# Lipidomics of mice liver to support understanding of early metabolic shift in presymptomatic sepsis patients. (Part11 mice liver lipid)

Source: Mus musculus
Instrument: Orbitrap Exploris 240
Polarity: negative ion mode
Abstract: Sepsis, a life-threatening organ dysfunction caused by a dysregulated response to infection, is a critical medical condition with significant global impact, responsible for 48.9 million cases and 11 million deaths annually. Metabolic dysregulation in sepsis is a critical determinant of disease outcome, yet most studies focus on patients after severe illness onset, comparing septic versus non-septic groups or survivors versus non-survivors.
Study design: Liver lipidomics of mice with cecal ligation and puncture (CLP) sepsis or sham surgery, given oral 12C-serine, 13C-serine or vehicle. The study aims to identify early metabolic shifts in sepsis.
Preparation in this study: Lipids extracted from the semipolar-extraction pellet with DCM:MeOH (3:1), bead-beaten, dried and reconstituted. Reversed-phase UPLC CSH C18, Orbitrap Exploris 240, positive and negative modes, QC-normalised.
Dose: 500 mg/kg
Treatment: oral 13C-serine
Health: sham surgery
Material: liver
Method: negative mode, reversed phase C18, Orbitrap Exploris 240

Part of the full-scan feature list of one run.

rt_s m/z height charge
849 346.018 1.1e5 -
849 1344.160 1.1e5 -
849 1366.173 1.0e5 -
850 1243.238 3.5e5 1
850 1363.207 1.7e5 1
851 521.083 2.1e5 -
851 1145.205 1.2e5 -
851 1265.228 3.3e5 1
851 1404.183 3.2e5 -
851 1100.196 2.6e5 1
851 1145.096 2.1e5 1
851 566.835 9.8e4 -
852 203.087 6.8e5 -
852 1190.237 4.8e5 1
852 1355.190 4.7e5 1
852 1353.191 2.9e5 -
852 1147.096 2.4e5 1
852 790.144 2.2e5 -
852 789.144 2.2e5 -
852 1055.246 2.1e5 1
852 791.144 2.0e5 -
852 1415.152 1.9e5 -
852 1420.239 1.6e5 -
852 712.838 1.5e5 -
852 1433.319 1.4e5 -
852 595.101 1.3e5 -
852 1449.205 1.2e5 1
852 1354.300 1.2e5 1
852 424.911 1.1e5 -
852 593.122 1.1e5 -
852 758.607 1.1e5 -
853 241.056 6.5e5 -
853 678.604 5.0e5 1
853 1026.251 4.1e5 1
853 1025.250 4.0e5 -
853 298.046 3.9e5 -
853 1334.305 3.7e5 1
853 1323.117 3.0e5 -
853 1323.534 2.9e5 1
853 203.074 2.6e5 -
853 1099.272 2.4e5 1
853 299.044 2.3e5 -
853 1414.216 2.3e5 -
853 1400.189 2.0e5 1
853 1434.317 2.0e5 1
853 572.852 1.9e5 -
853 668.575 1.8e5 -
853 201.071 1.8e5 -
853 876.146 1.7e5 -
853 951.233 1.4e5 1
853 1328.215 1.3e5 -
853 1442.178 1.0e5 -
853 1439.204 9.5e4 -
853 1011.199 8.9e4 -
853 671.099 8.7e4 -
853 1410.215 2.8e5 1
853 445.084 2.3e5 -
853 1129.263 1.8e5 1
853 1442.278 1.7e5 1
853 1462.198 1.6e5 -
853 1057.635 1.5e5 -
853 1429.118 1.4e5 1
853 1125.623 1.3e5 -
853 989.648 1.3e5 -
853 944.664 1.2e5 -
853 1314.199 1.2e5 -
853 1441.281 1.2e5 -
853 804.106 1.2e5 -
853 1029.251 1.0e5 -
853 227.494 1.0e5 -
853 462.116 1.0e5 -
854 1402.183 4.3e5 1
854 995.664 3.6e5 1
854 1405.184 2.0e5 1
854 461.116 2.0e5 -
854 1063.652 1.8e5 1
854 1421.252 1.8e5 1
854 917.650 1.2e5 -
854 876.680 1.2e5 -
854 985.636 1.2e5 -
854 1445.269 1.1e5 -
855 849.661 2.1e5 -
855 1244.244 1.3e5 -
855 522.083 8.9e4 -
856 685.543 3.3e5 1
856 299.002 2.9e5 -
856 757.505 2.9e5 1
856 210.950 2.4e5 -
856 684.546 9.5e4 -
856 492.898 9.0e4 -
856 1160.166 5.9e5 -
856 966.195 4.4e5 -
856 968.193 2.5e5 -
856 893.155 2.4e5 1
856 1428.119 1.5e5 -
856 1144.206 1.3e5 1
856 1366.195 1.1e5 -
857 875.145 2.0e5 -
857 877.144 1.3e5 -
857 803.105 1.1e5 -
857 1143.205 1.0e5 -
857 1319.261 9.2e4 -
858 1231.291 1.2e5 1
858 1483.141 1.0e5 1
858 1186.326 9.1e4 1
858 1269.175 1.8e5 1
859 1276.216 1.3e5 1
860 1307.275 1.1e5 1
860 1275.228 8.9e4 -
861 1304.231 1.0e5 -
862 1425.170 3.0e5 -
862 1371.169 2.3e5 -
862 763.581 2.3e5 1
862 1348.158 1.1e5 -
862 762.581 2.6e5 -
862 1357.188 2.0e5 -
862 772.482 1.9e5 1
862 771.478 1.9e5 -
862 781.508 1.8e5 1
862 718.617 1.8e5 1
862 1330.212 1.8e5 1
862 1343.161 1.5e5 -
862 791.537 1.5e5 -
862 786.629 1.2e5 -
862 252.996 8.9e4 -
862 1268.229 8.9e4 -
863 493.242 3.1e5 1
863 1421.178 2.5e5 -
863 1397.234 2.5e5 -
863 346.018 1.6e5 -
863 1416.153 1.3e5 1
863 646.614 1.3e5 -
863 1413.159 1.0e5 1
863 607.328 9.8e4 -
864 1422.179 3.6e5 1
864 1370.161 2.5e5 -
864 1367.157 2.3e5 -
864 1457.204 2.2e5 -
864 1306.206 2.0e5 -
864 1372.172 1.7e5 1
864 679.582 6.8e5 1
864 856.688 5.2e5 1
864 1345.161 2.7e5 1
864 780.581 2.5e5 1
864 846.659 2.3e5 1
864 1426.168 2.0e5 1
864 341.049 2.0e5 -
864 1344.163 1.9e5 -
864 924.675 1.6e5 -
864 736.563 1.4e5 -
864 1366.178 1.3e5 -
865 1303.240 2.7e5 -
865 1301.244 1.7e5 1
865 1223.226 1.5e5 1
866 1187.251 5.3e5 1
866 1097.201 4.4e5 1
866 1369.155 2.6e5 -
866 582.880 2.6e5 -
866 1478.203 2.4e5 1
866 1254.219 1.0e5 -
866 327.921 9.3e4 -
866 578.869 8.7e4 -
867 378.918 6.6e5 -
867 1307.187 5.7e5 1
867 240.059 5.6e5 -
867 241.056 5.4e5 -
867 1421.345 4.1e5 1
867 1459.204 3.3e5 1
867 1100.273 3.1e5 1
867 1099.273 2.5e5 -
867 298.046 2.5e5 -
867 520.910 2.1e5 -
867 650.868 1.9e5 -
867 299.044 1.9e5 -
867 1358.186 1.6e5 -
867 640.839 1.4e5 -
867 259.934 1.4e5 -
867 1431.323 1.3e5 -
867 875.144 1.3e5 1
867 1452.264 1.2e5 -
867 530.867 1.1e5 -
867 1238.255 1.1e5 -
867 708.826 9.7e4 -
867 536.883 9.0e4 -
868 387.097 4.4e5 1
868 1408.323 4.4e5 1
868 965.195 3.9e5 1
868 203.087 3.5e5 -
868 1354.192 3.2e5 -
868 1485.235 2.2e5 1
868 203.074 1.9e5 -
868 436.877 1.8e5 -
868 201.071 1.7e5 -
868 1484.233 1.4e5 -
868 1173.290 1.4e5 1
868 352.912 1.1e5 -
868 1496.260 1.1e5 -
868 638.833 9.8e4 -
868 560.885 9.3e4 -
868 227.495 9.3e4 -
